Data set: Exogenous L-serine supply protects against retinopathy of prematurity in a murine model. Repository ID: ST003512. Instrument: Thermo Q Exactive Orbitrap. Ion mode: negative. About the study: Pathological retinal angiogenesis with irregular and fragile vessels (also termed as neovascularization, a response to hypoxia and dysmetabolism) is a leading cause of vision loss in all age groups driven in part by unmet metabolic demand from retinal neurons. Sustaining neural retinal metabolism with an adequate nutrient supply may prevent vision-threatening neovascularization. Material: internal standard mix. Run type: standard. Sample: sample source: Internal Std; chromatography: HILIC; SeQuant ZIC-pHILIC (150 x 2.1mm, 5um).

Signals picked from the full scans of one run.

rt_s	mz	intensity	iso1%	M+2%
85	244.094	1.3e4	-	-
85	193.108	1.2e4	-	-
86	125.054	1.6e4	-	-
86	103.039	1.3e4	-	-
86	112.984	1.2e4	-	-
86	108.027	1.0e4	-	-
88	240.099	2.9e4	-	-
88	235.072	1.7e4	-	-
88	211.081	1.7e4	-	-
88	258.098	1.5e4	-	-
88	194.092	1.5e4	-	-
88	135.944	1.1e4	-	-
88	323.167	1.1e4	-	-
89	251.104	3.7e4	-	-
89	181.051	3.0e4	-	-
89	170.071	2.9e4	-	-
89	268.094	2.8e4	-	-
89	186.066	2.5e4	-	-
89	185.057	2.3e4	-	-
89	93.019	2.3e4	-	-
89	217.091	2.2e4	-	-
89	190.080	2.1e4	-	-
89	156.030	1.9e4	-	-
89	227.092	1.8e4	-	-
89	244.102	1.7e4	-	-
89	198.041	1.7e4	-	-
89	215.056	1.5e4	-	-
89	82.048	1.5e4	-	-
89	242.115	1.1e4	-	-
91	231.099	3.3e4	-	-
91	190.061	3.1e4	-	-
91	152.081	3.1e4	-	-
91	195.066	2.8e4	-	-
91	270.110	2.7e4	-	-
91	94.996	1.9e4	-	-
91	195.087	1.7e4	-	-
91	83.043	1.5e4	-	-
92	122.054	3.6e4	-	-
92	176.064	3.0e4	-	-
92	94.963	2.2e4	-	-
